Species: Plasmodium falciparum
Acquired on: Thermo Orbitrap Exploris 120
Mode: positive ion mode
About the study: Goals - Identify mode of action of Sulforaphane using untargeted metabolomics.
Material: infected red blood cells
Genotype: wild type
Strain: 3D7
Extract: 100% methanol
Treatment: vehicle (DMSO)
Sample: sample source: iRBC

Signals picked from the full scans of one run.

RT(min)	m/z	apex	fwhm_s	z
7.40	75.502	3.3e6	5	-
7.41	241.155	1.2e7	15	1
7.47	343.198	7.9e6	17	-
7.53	229.155	7.8e6	16	1
7.55	75.502	3.9e6	30	-
7.58	349.265	3.2e6	29	-
7.62	225.098	3.3e6	16	-
7.68	212.095	6.3e7	102	-
7.72	417.198	2.3e7	18	1
7.76	655.297	6.4e6	17	1
7.78	166.086	1.8e7	4	1
7.78	120.081	3.7e6	5	1
7.79	239.100	2.9e6	14	-
7.81	166.086	2.4e7	4	1
7.82	404.185	1.6e7	13	1
7.82	239.098	3.5e6	20	-
7.85	276.101	5.4e6	14	1
7.88	90.091	2.7e6	15	-
7.90	262.165	4.6e6	13	1
7.96	137.046	6.2e7	6	-
7.96	440.251	1.4e7	18	1
8.01	137.046	8.7e7	4	1
8.04	737.286	3.4e6	41	1
8.05	239.098	7.0e6	13	-
8.11	132.102	9.0e6	5	1
8.14	144.102	7.5e6	14	1
8.22	239.098	1.4e7	15	-
8.22	86.096	7.9e6	7	1
8.23	204.123	3.6e7	13	-
8.23	480.204	7.3e6	26	-
8.23	239.116	6.4e6	22	1
8.26	835.353	3.7e6	22	-
8.28	477.205	5.2e8	26	1
8.28	370.201	3.0e7	14	1
8.28	953.403	2.0e7	25	1
8.28	205.126	3.0e6	14	-
8.29	239.106	1.8e9	26	1
8.29	132.102	3.7e7	13	1
8.29	717.300	8.9e6	26	-
8.34	240.109	1.5e8	10	1
8.34	715.304	8.2e7	24	1
8.34	239.112	1.2e7	13	-
8.34	202.078	8.4e6	28	-
8.34	118.086	5.9e6	5	-
8.34	955.401	4.8e6	23	-
8.34	79.479	3.9e6	24	-
8.34	239.121	3.9e6	5	-
8.34	477.223	3.6e6	22	-
8.34	718.302	3.1e6	22	-
8.35	479.210	9.5e6	27	-
8.35	953.904	6.2e6	24	1
8.35	834.353	4.9e6	23	2
8.37	86.096	4.9e6	7	-
8.40	118.086	1.5e7	4	-
8.45	261.145	2.8e6	18	-
8.49	118.086	5.7e7	6	-
8.49	284.164	3.3e6	44	-
8.51	450.194	2.0e7	66	1
8.52	75.502	3.1e6	38	-
8.54	119.090	5.8e6	5	1
8.57	187.108	4.2e6	8	-
8.58	132.102	5.4e7	5	-
8.60	86.096	1.7e7	5	-
8.61	118.086	1.2e8	8	1
8.61	384.188	1.3e7	15	1
8.61	119.090	6.1e6	12	-
8.66	132.102	6.3e7	6	1
8.66	86.096	1.7e7	8	1
8.66	318.166	2.9e6	15	1
8.72	227.114	3.0e6	16	1
8.83	171.113	3.3e6	37	-
8.83	75.502	3.2e6	13	-
8.84	188.128	5.6e6	8	-
8.89	150.058	1.7e7	7	1
8.92	188.111	1.0e7	17	1
8.92	224.128	3.7e6	53	-
8.95	398.196	3.9e6	18	1
8.98	188.071	4.2e6	6	-
8.99	187.108	1.1e8	19	-
9.05	75.502	3.1e6	8	-
9.09	188.071	5.6e6	12	1
9.10	205.097	5.6e6	16	-
9.12	217.118	6.8e7	18	1
9.12	428.206	5.5e6	20	1
9.16	341.263	9.1e6	156	1
9.16	198.124	4.0e6	13	-
9.21	171.113	3.0e6	47	-
9.22	160.097	3.0e6	7	-
9.24	104.071	2.9e6	25	-
9.25	127.050	3.0e6	16	1
9.31	227.114	6.3e6	16	-
9.31	118.123	2.9e6	34	-
9.36	104.071	3.7e6	19	-
9.38	118.123	3.0e6	4	-
9.39	130.086	3.0e7	5	-
9.39	118.086	4.4e6	12	-
9.42	75.502	2.9e6	5	-
9.44	118.123	3.3e6	6	-
9.45	213.098	2.0e7	26	1
9.47	130.086	4.4e7	10	1
9.47	341.174	4.3e6	14	1
9.48	278.123	4.8e6	19	1
9.48	203.139	3.9e6	12	1
9.51	75.502	3.0e6	4	-
9.53	118.086	4.4e7	5	-
9.53	253.130	2.9e6	16	1
9.56	241.155	5.6e6	15	1
9.60	118.086	5.8e7	7	1
9.60	72.081	1.7e7	12	1
9.60	172.133	8.6e6	12	1
9.62	75.502	2.9e6	11	-
9.65	118.086	5.0e7	5	1
9.65	116.071	3.8e7	4	-
9.67	116.071	5.1e7	5	-
9.73	116.071	1.4e8	5	-
9.73	262.129	1.8e7	14	1
9.74	229.155	4.9e6	12	1
9.76	327.159	6.4e6	16	1
9.76	224.128	3.6e6	98	1
9.77	116.071	2.1e8	7	1
9.77	70.065	9.1e6	13	1
9.85	255.101	1.4e7	18	1
9.94	160.133	1.2e7	11	1
9.94	118.123	5.4e6	25	-
9.96	146.118	2.2e7	7	1
9.96	162.112	2.0e7	12	1
9.97	182.081	3.0e6	4	-
10.00	385.129	1.8e7	15	1
10.00	327.130	1.5e7	13	1
10.00	90.091	3.4e6	91	-
10.02	596.217	8.4e6	12	1
10.02	701.494	5.2e6	33	1
10.05	234.077	2.9e6	22	-
10.12	182.081	1.9e7	15	1
10.12	75.502	3.1e6	19	-
10.17	246.181	7.7e6	11	1
10.18	461.272	8.1e6	15	-
10.23	166.053	6.8e6	16	1
10.23	441.202	5.7e6	11	1
10.26	123.055	3.1e6	5	-
10.28	230.114	2.7e7	15	1
10.29	73.791	3.7e6	5	-
10.31	559.158	4.8e6	16	1
10.32	182.081	4.8e6	5	-
10.34	348.070	1.3e7	15	1
10.34	118.123	4.7e6	10	-
10.34	184.073	3.3e6	6	-
10.35	118.086	2.8e6	6	1
10.41	664.117	1.2e8	16	1
10.41	332.562	3.0e7	16	2
10.41	198.124	7.8e6	14	1
10.41	73.791	5.7e6	13	-
10.41	542.069	4.9e6	16	1
10.41	813.685	4.1e6	28	-
10.41	75.502	3.2e6	31	-
10.46	212.095	1.7e8	37	-
10.46	184.073	4.6e6	8	-
10.46	436.746	3.9e6	17	1
10.47	123.055	9.1e6	18	-
10.47	104.071	2.8e6	29	-
10.50	214.091	7.6e6	32	1
10.52	490.251	3.5e6	14	1
10.52	233.113	3.1e6	13	1
10.52	118.086	2.9e6	64	-
10.60	473.120	2.1e7	12	1
10.63	123.055	5.2e6	21	-
10.67	258.110	7.3e7	15	1
10.69	665.101	3.0e6	13	1
10.72	234.077	4.5e6	14	1
10.72	701.494	3.9e6	32	1
10.72	338.182	3.4e6	14	1
10.72	498.402	3.4e6	90	-
10.73	75.502	3.0e6	5	-
10.81	497.199	2.8e6	13	1
10.82	251.070	3.7e6	12	-
10.84	330.073	3.8e6	15	1
10.87	75.502	2.9e6	13	-
10.87	104.071	2.9e6	19	-
10.88	308.091	1.7e8	12	1
10.88	519.179	8.5e6	13	1
10.90	215.618	1.2e7	11	2
10.90	404.214	9.2e6	10	1
10.90	615.175	6.9e6	11	1
10.90	430.230	6.4e6	12	1
10.90	296.172	4.0e6	11	1
10.98	132.066	3.0e7	9	1
10.98	132.077	2.8e7	3	-
10.98	117.139	3.2e6	21	1
10.99	491.157	6.4e6	7	1
11.07	184.067	5.4e6	15	-
11.07	75.502	3.0e6	15	-
11.13	184.073	1.4e9	15	1
11.13	132.077	2.5e8	4	1
11.13	315.143	1.9e7	11	1
11.13	249.108	9.4e6	12	1
11.13	120.065	7.3e6	14	1
11.13	185.071	4.3e6	19	-
11.14	367.139	1.9e8	15	1
11.14	550.206	5.5e6	10	1
11.16	184.079	9.4e6	19	-
11.17	132.077	2.4e8	13	1
11.17	202.078	6.5e6	24	-
11.19	184.077	9.5e6	9	-
11.20	86.096	3.5e6	15	-
11.20	184.064	3.5e6	8	-
11.22	184.068	9.0e6	19	-
11.22	427.106	5.0e6	18	1
11.22	90.055	3.9e6	12	-
11.22	343.165	3.7e6	12	1
11.23	395.161	1.5e7	19	1
11.23	130.050	6.3e6	5	-
11.23	184.063	2.8e6	13	-
11.25	471.159	4.6e6	12	-
11.26	132.077	1.3e8	5	-
11.26	186.077	8.6e6	9	-
11.26	453.149	3.4e6	11	1
11.28	302.135	2.9e6	11	1
11.29	262.051	3.2e7	13	-
11.29	214.084	9.7e6	11	1
11.31	148.060	9.5e7	11	1
11.31	149.064	4.6e6	12	1
11.32	130.050	3.7e7	5	-
11.32	156.077	2.7e7	6	1
11.32	102.055	3.9e6	13	-
11.34	244.166	1.2e7	15	1
11.36	212.095	8.7e7	23	-
11.36	288.093	4.8e7	33	1
11.36	489.115	1.7e7	10	1
11.36	230.096	1.6e7	5	-
11.36	84.044	1.4e7	10	-
11.36	428.037	4.2e6	12	1
11.36	214.091	3.4e6	52	1
11.40	130.050	7.1e7	8	1
11.40	230.096	1.6e7	8	-
11.40	336.048	7.5e6	12	-
11.43	84.044	1.4e7	14	1
11.43	434.162	3.0e6	14	1
11.45	131.053	3.9e6	7	-
11.45	101.071	3.3e6	13	-
11.49	147.076	2.4e8	15	1
11.49	134.045	4.1e6	5	-
11.49	428.179	4.0e6	14	1
11.52	130.050	6.7e7	5	-
11.52	245.113	5.6e7	13	1
11.52	104.071	1.3e7	4	-
11.55	456.201	4.9e6	14	-
11.55	87.044	4.2e6	4	-
11.57	134.045	5.6e6	9	1
11.60	133.061	4.7e6	5	-
11.61	104.071	5.0e7	3	-
11.63	485.199	1.6e7	13	1
11.64	212.095	7.5e7	32	1
11.67	104.071	6.8e7	11	1
11.67	87.044	1.4e7	11	1
11.67	86.060	1.0e7	12	1
11.69	133.061	1.0e7	6	1
11.73	231.098	1.7e8	15	1
11.73	518.184	4.8e6	14	1
11.80	442.186	1.5e7	15	1
11.80	75.502	2.9e6	16	-
11.81	142.026	3.2e6	5	-
11.81	498.402	3.0e6	28	-
11.89	340.259	1.0e8	54	2
11.89	156.077	1.3e7	22	-
11.89	142.026	4.5e6	9	-
11.89	176.103	3.1e6	4	-
11.90	284.172	9.5e6	15	1
11.90	90.091	4.8e6	58	-
11.95	341.263	9.1e6	51	-
11.99	176.103	8.3e6	7	-
11.99	234.077	7.3e6	11	1
12.01	399.145	1.9e7	10	1
12.01	701.494	1.1e7	24	1
12.04	251.629	3.9e6	12	-
12.05	176.103	1.0e7	5	1
12.05	159.076	2.8e6	11	1
12.08	106.050	5.3e6	10	1
12.16	447.068	2.9e6	11	1
12.28	262.907	3.2e6	13	-
12.33	234.077	5.2e6	15	1
12.40	128.953	6.7e6	5	-
12.42	701.494	2.8e7	93	1
12.51	128.953	1.5e7	6	-
12.62	128.954	2.4e7	4	-
12.66	128.953	3.0e7	5	-
12.78	128.953	3.7e7	10	1
12.84	168.946	1.3e7	39	-
12.84	340.882	8.6e6	35	1
12.86	128.953	3.9e7	16	-
12.86	234.918	2.5e7	36	-
12.86	274.910	1.9e7	36	-
12.86	380.875	4.9e6	34	1
12.86	318.900	4.3e6	34	-
12.86	424.865	2.8e6	34	-
12.87	446.846	3.6e6	33	1
12.89	402.883	3.0e6	34	-
12.97	242.642	4.9e6	16	-
13.01	476.329	1.3e7	80	1
13.01	415.224	2.8e6	57	1
13.03	249.157	6.4e6	67	-
13.06	475.325	5.2e7	80	-
13.10	409.231	3.1e6	81	-
13.33	362.242	3.0e6	75	2
13.44	351.250	2.4e7	49	-
13.48	90.091	4.5e6	24	-
13.51	351.752	1.0e7	49	-
13.57	90.091	5.4e6	6	-
13.79	90.091	6.7e6	20	-
13.93	453.845	3.9e6	56	1
13.93	498.402	3.8e6	39	1
13.93	714.727	3.7e6	17	-
13.93	714.894	3.0e6	16	-
13.94	453.344	1.2e8	118	1
13.94	679.512	5.6e7	99	1
13.94	212.095	2.6e7	49	-
13.99	206.152	6.1e6	17	2
13.99	714.643	4.4e6	17	-
14.00	166.089	2.7e6	31	-
14.03	714.559	3.7e6	17	-
14.05	340.259	1.3e8	59	2
14.09	341.263	1.1e7	61	-
14.11	90.091	6.0e6	20	-
14.11	166.089	3.3e6	6	-
14.20	118.086	2.8e6	59	-
14.23	470.370	4.6e6	126	-
14.25	387.249	2.0e7	256	1
14.25	166.089	3.8e6	16	-
14.26	131.118	2.8e7	7	-
14.28	176.875	3.2e6	6	-
14.29	90.091	5.3e6	25	-
14.36	131.118	3.8e7	12	1
14.36	106.086	5.9e6	20	-
14.36	94.930	3.3e6	7	-
14.36	118.086	3.0e6	14	-
14.37	176.875	4.8e6	6	-
14.42	491.300	1.8e7	29	-
14.42	717.468	1.5e7	36	1
14.48	176.875	6.5e6	18	1
14.51	94.930	5.6e6	18	-
14.51	492.303	4.4e6	28	1
14.54	359.238	4.4e6	35	2
14.54	265.131	3.2e6	27	-
14.55	166.089	3.5e6	9	-
14.61	166.089	3.7e6	4	-
14.72	357.250	2.9e7	10	1
14.72	179.128	1.0e7	11	2
14.72	369.250	6.9e6	10	1
14.75	166.089	4.2e6	8	-
14.87	90.091	5.4e6	15	1
14.87	166.089	4.7e6	8	-
14.92	250.051	7.4e6	36	1
14.92	118.086	3.0e6	22	-
14.93	104.107	5.8e6	4	-
14.93	89.071	3.2e6	14	-
14.97	104.107	1.7e7	3	1
14.97	203.150	2.8e6	4	-
15.04	104.107	8.3e7	5	1
15.04	74.096	2.7e6	7	-
15.04	89.071	2.7e6	5	-
15.06	212.095	2.2e7	7	-
15.06	203.150	7.8e6	10	1
15.06	166.089	5.4e6	26	1
15.09	189.160	5.0e7	11	1
15.11	498.402	4.5e6	56	1
15.14	104.107	1.4e8	10	1
15.14	90.091	5.4e6	6	-
15.18	74.096	3.0e6	6	-
15.23	246.181	6.2e6	9	1
15.24	104.107	7.8e7	5	1
15.24	89.071	2.7e6	25	-
15.26	90.091	5.1e6	34	-
15.27	373.233	1.1e7	162	1
15.29	212.095	3.1e7	15	-
15.33	133.097	6.3e6	6	1
15.40	212.095	3.6e7	17	-
15.40	166.089	4.3e6	7	-
15.40	74.096	2.9e6	13	-
15.43	257.933	5.6e6	9	-
15.44	74.096	2.8e6	9	-
15.50	166.089	3.1e6	7	-
15.63	265.112	4.7e6	47	1
15.74	212.095	2.7e7	8	-
15.78	147.113	2.1e7	8	1
15.80	358.201	5.1e6	10	1
15.86	74.096	2.9e6	5	-
16.04	90.091	3.7e6	6	-
16.11	74.096	4.3e6	9	1
16.12	90.091	4.2e6	11	-
16.28	74.096	4.0e6	3	-
16.44	90.091	4.5e6	10	-
16.44	74.096	4.4e6	11	-
16.55	176.122	4.8e6	5	-
16.63	90.091	5.5e6	8	-
16.66	175.119	9.9e7	15	1
16.66	118.086	2.8e6	19	-
16.67	386.207	1.2e7	19	1
16.81	176.123	3.7e6	5	-
16.86	212.095	8.1e7	37	-
16.86	227.175	1.3e7	5	-
16.89	90.091	5.8e6	10	-
